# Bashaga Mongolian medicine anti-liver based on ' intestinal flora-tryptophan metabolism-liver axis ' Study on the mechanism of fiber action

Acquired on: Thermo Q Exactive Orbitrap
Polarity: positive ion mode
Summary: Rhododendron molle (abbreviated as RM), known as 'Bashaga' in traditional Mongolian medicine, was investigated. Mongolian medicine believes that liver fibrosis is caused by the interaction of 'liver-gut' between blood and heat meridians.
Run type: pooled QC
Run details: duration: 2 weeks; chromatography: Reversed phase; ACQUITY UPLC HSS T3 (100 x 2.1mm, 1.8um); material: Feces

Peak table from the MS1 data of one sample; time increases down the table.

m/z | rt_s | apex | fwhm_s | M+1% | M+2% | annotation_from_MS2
335.2557 | 661 | 5.1e6 | 6 | - | - |
619.4215 | 661 | 3.6e6 | 8 | 58 | - |
540.4473 | 663 | 4.3e6 | 11 | 34 | - | C28H62NO8+
597.4085 | 663 | 3.3e6 | 8 | 64 | - |
177.1639 | 663 | 2.7e6 | 11 | - | - |
411.3622 | 666 | 8.4e7 | 8 | 32 | 5 | C29H47O+
328.3211 | 666 | 1.7e7 | 6 | 22 | - |
393.3516 | 666 | 1.6e7 | 8 | 32 | - |
615.4596 | 666 | 5.4e6 | 8 | 46 | - |
496.4212 | 666 | 5.3e6 | 8 | 24 | - |
575.3954 | 666 | 4.7e6 | 8 | 59 | - |
217.1953 | 666 | 4.5e6 | 8 | 19 | - | C16H25+
577.8729 | 666 | 4.0e6 | 8 | 68 | - |
189.1640 | 666 | 4.0e6 | 8 | 16 | - | C14H21+
501.3764 | 666 | 3.4e6 | 6 | - | - |
457.3501 | 666 | 2.8e6 | 6 | - | - |
452.3946 | 666 | 2.7e6 | 6 | - | - |
469.3254 | 666 | 2.6e6 | 11 | 17 | - |
553.3823 | 668 | 4.8e6 | 8 | 76 | - |
446.3391 | 668 | 4.8e6 | 6 | 39 | - |
555.8600 | 668 | 3.6e6 | 8 | 66 | - |
112.0184 | 670 | 1.1e7 | 43 | - | - |
531.3691 | 670 | 3.5e6 | 6 | 67 | - |
308.2947 | 670 | 3.5e6 | 6 | 18 | - |
533.8470 | 670 | 3.4e6 | 6 | 62 | - |
961.6069 | 672 | 2.6e6 | 11 | 48 | 20 |
912.6252 | 674 | 4.9e6 | 11 | 52 | 18 |
917.5803 | 674 | 4.5e6 | 9 | 50 | 16 |
956.6511 | 674 | 2.9e6 | 11 | 50 | 21 |
124.0872 | 676 | 2.0e7 | 9 | 7 | - | C6H10N3+
873.5539 | 676 | 7.3e6 | 9 | 47 | 14 |
868.5988 | 676 | 6.9e6 | 9 | 49 | 14 |
123.0794 | 676 | 2.5e6 | 13 | - | - |
829.5279 | 678 | 5.6e6 | 9 | 50 | - |
824.5727 | 678 | 5.4e6 | 9 | 51 | - |
780.5464 | 678 | 3.9e6 | 9 | 41 | - |
485.3604 | 681 | 1.1e7 | 17 | 26 | 5 |
785.5016 | 681 | 7.1e6 | 6 | 40 | - |
741.4756 | 681 | 7.0e6 | 9 | 40 | - |
615.4596 | 681 | 4.9e6 | 32 | 34 | - |
613.4439 | 681 | 4.8e6 | 19 | 40 | - |
403.3573 | 681 | 4.8e6 | 9 | - | - | C27H47O2+
697.4493 | 681 | 3.9e6 | 6 | 44 | - |
645.4702 | 681 | 3.6e6 | 21 | 37 | - |
647.4857 | 681 | 3.0e6 | 9 | 43 | - |
736.5202 | 681 | 3.0e6 | 9 | - | - |
421.3679 | 681 | 2.6e6 | 6 | - | - |
409.3466 | 683 | 3.4e7 | 9 | 32 | - | C29H45O+
427.3573 | 683 | 3.3e7 | 9 | 32 | 6 | C29H47O2+
406.3294 | 683 | 9.0e6 | 11 | 25 | - |
916.6565 | 683 | 3.8e6 | 9 | 54 | - |
338.3417 | 683 | 3.2e6 | 15 | 24 | - | C22H44NO+
245.1901 | 683 | 2.8e6 | 9 | - | - |
445.3679 | 683 | 2.6e6 | 15 | 36 | - | C29H49O3+
872.6301 | 685 | 4.4e6 | 9 | 47 | - |
828.6041 | 687 | 6.6e6 | 9 | 50 | 14 |
784.5778 | 689 | 6.9e6 | 9 | 48 | - |
141.9835 | 689 | 4.8e6 | 13 | - | - |
740.5513 | 691 | 4.7e6 | 9 | 40 | - |
696.5251 | 693 | 4.2e6 | 9 | 38 | - |
652.4995 | 693 | 3.0e6 | 6 | - | - |
608.4730 | 696 | 2.7e6 | 6 | 35 | - |
293.2476 | 698 | 4.4e6 | 9 | 22 | - |
481.3503 | 698 | 2.7e6 | 6 | 29 | 41 |
124.0873 | 700 | 4.3e7 | 9 | 6 | - | C6H10N3+
123.0795 | 700 | 7.2e6 | 11 | - | - |
437.3240 | 700 | 3.1e6 | 9 | - | - |
617.4753 | 700 | 3.0e6 | 9 | 39 | - |
459.3471 | 702 | 1.5e7 | 9 | 36 | - | C29H47O4+
425.3780 | 706 | 4.5e6 | 9 | 21 | - | C30H49O+
433.2849 | 711 | 3.8e7 | 6 | 30 | 4 |
144.9823 | 711 | 1.6e7 | 9 | 4 | - |
432.2775 | 711 | 1.3e7 | 6 | - | - |
417.2539 | 711 | 7.7e6 | 6 | - | - |
469.3291 | 711 | 2.5e6 | 9 | - | - |
409.3466 | 713 | 8.2e6 | 8 | 30 | - | C29H45O+
427.3572 | 713 | 3.2e6 | 8 | 32 | - |
284.2949 | 717 | 3.8e7 | 9 | 19 | - |
124.0872 | 717 | 2.7e7 | 15 | 7 | - | C6H10N3+
144.9823 | 717 | 7.9e6 | 17 | - | - |
123.0794 | 717 | 4.3e6 | 17 | - | - |
132.5314 | 717 | 3.1e6 | 30 | - | - |
411.3623 | 717 | 2.9e6 | 8 | 35 | - | C29H47O+
407.3674 | 719 | 6.2e6 | 8 | 32 | - | C30H47+
465.3706 | 719 | 5.5e6 | 8 | 36 | - |
425.3415 | 719 | 2.7e6 | 8 | - | - | C29H45O2+
112.0184 | 723 | 1.2e7 | 17 | - | - |
141.9835 | 736 | 1.1e7 | 68 | 5 | - |
124.0872 | 740 | 4.4e7 | 9 | 7 | - | C6H10N3+
123.0794 | 740 | 8.3e6 | 9 | - | - |
295.2632 | 740 | 5.4e6 | 6 | 18 | - |
263.2370 | 740 | 3.1e6 | 6 | - | - |
352.2846 | 740 | 3.1e6 | 11 | 26 | - | C21H38NO3+
605.4751 | 747 | 2.1e7 | 9 | 38 | 9 |
427.3572 | 747 | 1.8e7 | 9 | 34 | - |
583.4932 | 747 | 1.3e7 | 9 | 39 | - |
131.5337 | 747 | 9.9e6 | 28 | - | - |
446.3739 | 747 | 9.1e6 | 9 | 27 | - |
468.3575 | 747 | 6.8e6 | 6 | 28 | - |
132.5314 | 747 | 4.0e6 | 45 | - | - |
201.9757 | 747 | 4.0e6 | 47 | - | - |
326.3418 | 747 | 3.7e6 | 6 | - | - |
165.0912 | 747 | 2.7e6 | 9 | - | - | C10H13O2+
112.0184 | 749 | 1.4e7 | 36 | - | - |
629.4750 | 749 | 3.3e6 | 11 | 38 | - |
111.0207 | 751 | 3.8e7 | 45 | - | - |
445.3677 | 755 | 2.1e7 | 8 | - | - | C29H49O3+
310.3104 | 755 | 3.8e6 | 8 | - | - |
393.2976 | 764 | 5.9e6 | 9 | 25 | - |
415.3571 | 764 | 3.6e6 | 11 | 32 | - | C28H47O2+
663.4534 | 764 | 3.2e6 | 21 | 49 | - |
437.3391 | 764 | 3.0e6 | 9 | 39 | - |
397.3468 | 764 | 2.5e6 | 9 | 33 | - | C28H45O+
144.9823 | 766 | 1.2e7 | 13 | - | - |
425.3778 | 770 | 3.0e6 | 9 | 36 | - | C30H49O+
567.4199 | 772 | 3.2e6 | 11 | - | - |
